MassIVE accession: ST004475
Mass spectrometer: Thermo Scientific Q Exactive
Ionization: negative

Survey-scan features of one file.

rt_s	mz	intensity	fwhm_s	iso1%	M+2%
560	141.070	2.0e5	7	-	-
561	338.067	6.3e4	7	-	-
561	140.964	2.1e5	23	-	-
561	148.906	9.4e4	3	-	-
561	136.863	3.2e4	13	-	-
562	76.970	3.8e4	34	-	-
563	410.564	1.3e5	5	-	-
563	282.958	4.4e4	4	-	-
563	260.976	6.8e4	8	-	-
563	432.558	3.3e4	5	-	-
564	140.963	1.8e5	14	-	-
564	148.906	8.9e4	9	-	-
565	294.993	2.9e5	4	-	-
565	141.071	1.7e5	5	-	-
565	217.016	1.4e5	5	-	-
565	337.040	1.2e5	3	-	-
565	173.009	9.5e4	10	-	-
565	336.887	8.9e4	8	-	-
565	156.999	8.1e4	34	-	-
565	293.997	5.5e4	3	-	-
565	336.044	3.6e4	3	-	-
566	434.864	5.8e4	44	-	-
566	161.009	5.0e4	9	-	-
566	216.020	3.2e4	7	-	-
566	289.033	7.5e4	7	22	25
566	532.841	5.3e4	37	-	-
567	78.982	1.7e5	4	-	-
567	186.965	6.3e4	13	-	-
567	266.900	6.0e4	5	-	-
567	284.911	5.3e4	6	-	-
567	362.051	4.9e4	9	-	-
567	210.992	4.1e4	15	-	-
567	152.986	3.7e4	17	-	-
568	196.976	1.7e5	30	-	-
568	136.863	3.7e4	10	-	-
568	196.885	3.6e4	4	-	-
568	425.081	8.4e4	14	-	-
568	134.866	6.0e4	25	-	-
568	523.999	4.2e4	11	-	-
568	116.983	3.9e4	22	-	-
569	78.981	2.9e5	4	-	-
569	282.963	5.5e4	12	-	-
569	187.996	3.1e4	12	-	-
569	194.928	3.7e4	16	-	-
569	90.010	3.4e4	138	-	-
570	197.895	2.6e5	19	15	-
570	176.926	6.4e4	8	-	-
570	500.972	3.6e4	5	-	-
570	296.982	1.9e5	19	-	-
570	295.986	5.8e4	16	-	-
570	191.105	4.4e4	6	-	-
570	79.963	4.2e4	19	-	-
570	330.879	3.1e4	8	-	-
571	219.012	6.3e4	14	-	-
572	198.918	2.4e5	9	-	-
572	178.884	1.7e5	17	-	-
572	140.977	1.4e5	25	-	-
572	194.900	1.0e5	27	-	-
572	610.800	3.6e4	9	-	-
572	510.859	1.2e5	17	-	-
572	586.854	5.3e4	10	-	-
572	512.822	5.2e4	10	-	-
572	220.943	4.1e4	16	-	-
572	175.946	3.4e4	30	-	-
572	546.930	3.1e4	15	-	-
573	80.963	2.4e5	23	-	-
573	289.115	6.7e4	9	-	-
573	198.893	6.2e4	28	-	-
573	496.863	5.7e4	12	-	-
573	136.863	4.9e4	3	-	-
573	132.946	3.3e4	14	-	-
573	97.974	1.2e5	24	-	-
574	96.979	7.3e4	8	-	-
574	294.928	6.8e4	13	-	-
574	630.818	4.0e4	21	-	-
574	97.061	3.1e4	12	-	-
575	159.965	3.6e5	64	-	-
575	96.980	9.7e4	3	-	-
575	96.959	8.5e4	7	-	-
575	148.906	8.2e4	6	-	-
575	176.860	5.5e4	10	-	-
575	198.983	5.2e4	31	-	-
575	96.956	4.9e4	4	-	-
575	236.903	4.8e4	42	-	-
575	211.001	3.7e4	14	-	-
575	412.882	2.9e5	23	-	-
575	198.918	2.2e5	15	-	-
575	488.877	1.4e5	12	-	-
575	232.902	4.2e4	18	-	-
576	334.880	8.4e4	24	-	-
576	608.836	6.7e4	15	-	-
576	138.980	5.3e4	15	-	-
576	202.932	7.6e4	13	-	-
576	398.886	7.2e4	12	-	-
576	644.907	4.8e4	12	-	-
577	98.956	1.3e5	18	-	-
577	195.033	1.0e5	12	-	-
577	177.011	5.2e4	12	-	-
577	139.980	4.8e4	23	-	-
577	179.976	3.3e4	25	-	-
578	372.040	8.5e4	6	34	-
578	744.084	6.3e4	7	-	-
578	604.070	5.8e4	6	-	-
578	387.551	5.4e4	4	-	-
578	458.853	3.8e4	9	-	-
579	105.955	5.9e4	22	-	-
580	194.860	7.1e4	14	-	-
580	323.029	5.4e4	6	-	-
580	176.861	3.8e4	18	-	-
581	78.981	2.5e5	3	-	-
581	140.963	1.7e5	10	-	-
581	113.025	1.5e5	11	-	-
581	175.025	1.3e5	6	-	-
581	601.009	4.4e4	5	-	-
582	356.999	5.3e4	8	-	-
582	300.001	4.3e4	6	-	-
582	265.042	9.4e4	7	-	-
582	262.032	5.0e4	8	-	-
584	141.070	1.5e5	6	-	-
585	78.981	2.5e5	7	-	-
585	603.965	2.7e5	9	-	-
585	507.993	1.4e5	10	-	-
585	263.475	9.9e4	11	-	-
585	293.486	7.1e4	10	-	-
585	701.942	5.3e4	7	-	-
586	427.025	9.6e4	9	23	-
586	505.627	3.8e4	5	-	-
586	254.959	9.3e4	33	-	-
586	138.971	5.4e4	40	-	-
586	191.106	3.7e4	5	-	-
587	312.464	6.2e4	8	-	-
588	252.491	3.1e5	9	-	-
588	78.936	1.5e5	12	-	-
588	587.979	4.8e4	10	-	-
588	723.924	4.1e4	13	-	-
588	506.352	4.1e4	7	-	-
588	505.620	3.4e4	4	-	-
588	527.970	1.9e5	11	9	-
588	141.071	1.8e5	4	-	-
588	625.947	8.2e4	11	-	-
589	370.979	6.7e4	7	-	-
590	273.002	3.5e5	8	7	-
590	140.964	1.9e5	7	-	-
590	402.011	8.3e4	10	-	-
590	135.051	3.3e4	30	-	-
591	156.999	7.6e4	24	-	-
593	105.955	4.1e4	5	-	-
595	141.071	2.0e5	12	-	-
596	156.999	7.4e4	5	-	-
598	148.906	6.7e4	28	-	-
598	194.906	1.4e5	39	-	-
598	140.963	1.3e5	2	-	-
598	164.021	5.9e4	34	-	-
599	254.913	1.5e5	53	-	-
600	280.910	3.2e4	31	-	-
600	136.863	3.2e4	4	-	-
600	337.041	4.0e4	32	-	-
601	96.939	3.5e5	6	-	-
601	140.964	1.7e5	4	-	-
601	294.993	1.0e5	24	-	-
601	83.049	3.5e4	6	-	-
603	96.939	1.8e5	4	-	-
603	191.104	4.3e4	48	-	-
604	156.999	6.8e4	8	-	-
604	475.989	5.5e4	14	-	-
604	136.863	3.2e4	7	-	-
607	83.001	4.6e4	31	-	-
608	96.960	2.9e5	3	-	-
608	141.071	1.8e5	12	-	-
608	241.961	4.5e4	14	-	-
608	167.974	3.3e4	14	-	-
609	378.013	1.1e5	19	-	-
609	324.083	5.8e4	30	-	-
609	244.084	5.7e4	25	-	-
609	399.995	5.6e4	22	-	-
609	242.200	5.0e4	14	-	-
609	281.039	3.8e4	19	-	-
609	442.017	7.0e4	11	-	-
609	105.955	6.2e4	14	-	-
609	259.022	5.0e4	8	-	-
610	140.963	1.9e5	10	-	-
610	362.039	5.7e4	28	-	-
610	190.936	4.3e4	22	-	-
611	140.963	1.1e5	4	-	-
611	402.995	1.1e5	13	-	-
612	482.961	3.6e5	13	11	-
612	97.000	2.8e5	3	-	-
612	497.971	3.5e4	27	-	-
612	425.146	3.2e4	18	-	-
613	96.939	3.0e5	9	-	-
613	122.985	1.6e5	28	-	-
613	191.106	3.8e4	14	-	-
613	240.977	5.2e4	10	-	-
614	96.939	3.1e5	7	-	-
614	140.964	2.0e5	4	-	-
616	132.086	6.2e4	33	-	-
618	141.071	2.1e5	9	-	-
618	78.981	9.7e4	16	-	-
618	242.201	4.6e4	20	-	-
618	168.113	3.4e4	27	-	-
